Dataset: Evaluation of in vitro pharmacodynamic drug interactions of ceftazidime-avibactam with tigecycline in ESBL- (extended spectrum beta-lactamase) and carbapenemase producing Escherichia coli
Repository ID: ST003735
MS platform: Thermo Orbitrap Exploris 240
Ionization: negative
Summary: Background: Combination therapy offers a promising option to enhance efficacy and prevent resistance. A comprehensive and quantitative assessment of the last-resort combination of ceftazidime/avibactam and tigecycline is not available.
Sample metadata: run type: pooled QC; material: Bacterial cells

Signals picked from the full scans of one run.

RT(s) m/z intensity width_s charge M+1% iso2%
385 61.0182 2.1e6 3 - - -
386 174.8291 9.0e5 32 - - -
386 173.0820 8.2e4 3 - - -
386 195.8554 9.0e5 29 - - -
386 171.8344 2.2e5 6 - - -
387 197.8524 1.1e6 29 1 7 16
388 141.0171 2.1e6 9 - - -
388 89.0245 1.1e6 15 - - -
388 174.8273 3.4e5 32 - - -
388 121.0886 3.1e5 9 - - -
388 176.8263 2.9e5 19 - - -
389 61.0181 2.1e6 7 - - -
390 201.8484 1.9e5 21 - - -
390 172.8302 2.2e6 34 1 10 -
390 328.0455 7.5e4 5 1 15 -
391 61.0181 2.0e6 5 - - -
391 121.0886 3.1e5 4 - - -
391 132.8680 4.4e5 13 - - -
391 163.0614 1.3e5 4 - - -
391 160.0617 1.2e5 6 - - -
391 175.8285 7.7e4 26 - - -
393 171.8344 2.1e5 4 - - -
395 61.0181 2.0e6 6 - - -
395 156.9910 5.9e5 5 - - -
395 217.1195 7.0e4 9 - - -
397 83.0251 2.3e5 18 - - -
397 106.0412 1.2e5 2 - - -
398 141.0171 2.0e6 3 - - -
398 73.0295 6.6e5 11 - - -
398 156.9910 5.3e5 9 - - -
398 61.0182 1.9e6 2 - - -
399 121.0886 7.5e5 2 - - -
400 134.8948 2.4e5 25 - - -
401 61.0181 2.0e6 4 - - -
403 73.0296 6.8e5 4 - - -
403 176.8263 1.6e5 8 - - -
405 116.0718 1.4e6 5 - - -
406 288.1930 4.3e5 7 1 14 -
406 264.1485 3.7e5 6 1 12 34
406 209.9492 2.9e5 28 1 14 13
406 291.1675 2.5e5 6 1 11 -
407 132.8680 4.4e5 11 - - -
408 61.0182 2.1e6 3 - - -
408 179.0383 9.4e4 42 - - -
410 61.0181 2.1e6 5 - - -
410 146.9661 1.7e6 5 - - -
410 168.8364 1.1e6 4 - - -
411 61.0182 2.0e6 3 - - -
411 89.0245 5.6e5 4 - - -
411 203.0917 3.2e5 15 - - -
412 213.1246 4.2e5 6 1 10 -
413 168.8364 1.0e6 2 - - -
414 143.0351 1.1e5 4 - - -
414 179.0473 9.4e4 14 - - -
414 198.0749 8.8e4 15 - - -
415 120.0853 4.8e5 8 - - -
415 356.1720 1.5e5 34 - - -
415 135.8949 9.2e4 18 - - -
415 146.9661 1.7e6 8 - - -
415 134.8948 8.1e5 19 - - -
415 179.0383 1.0e5 15 - - -
416 122.0856 7.5e4 13 - - -
416 173.8314 7.3e4 8 - - -
416 127.0014 1.7e5 92 - - -
416 219.0656 1.4e5 15 - - -
417 136.8918 2.6e5 18 - - -
418 168.8364 9.5e5 9 - - -
418 73.0296 7.6e5 15 - - -
418 194.9060 2.0e5 16 - - -
418 266.0785 7.2e4 64 - - -
418 156.9910 4.3e5 2 - - -
418 155.0019 2.9e5 18 - - -
419 127.0766 1.5e5 5 - - -
420 61.0181 2.0e6 6 - - -
420 103.0402 1.3e5 7 - - -
420 116.9287 1.1e5 21 - - -
422 209.9492 3.3e5 4 1 12 15
422 163.8405 2.4e5 5 - - -
422 235.9538 9.5e4 6 - - -
422 167.8369 7.8e4 4 - - -
422 208.9348 3.7e5 6 - - -
422 106.0412 1.9e5 3 - - -
422 286.9122 1.7e5 4 - - -
422 145.0508 1.3e5 4 - - -
422 232.9248 1.0e5 4 - - -
422 313.9312 7.1e4 4 - - -
423 141.0171 2.1e6 8 - - -
423 165.8375 2.6e5 5 - - -
423 187.1090 9.9e4 7 - - -
423 172.9581 9.0e4 22 - - -
423 119.0730 1.7e6 5 - - -
423 168.8364 1.5e6 2 - - -
423 114.0562 7.5e5 4 - - -
423 156.9911 6.5e5 6 - - -
423 267.1464 1.2e5 6 1 15 -
424 136.8634 1.4e5 38 - - -
425 61.0181 2.0e6 2 - - -
425 132.8680 4.6e5 6 - - -
425 176.8263 2.3e5 3 - - -
425 187.0100 7.4e4 16 - - -
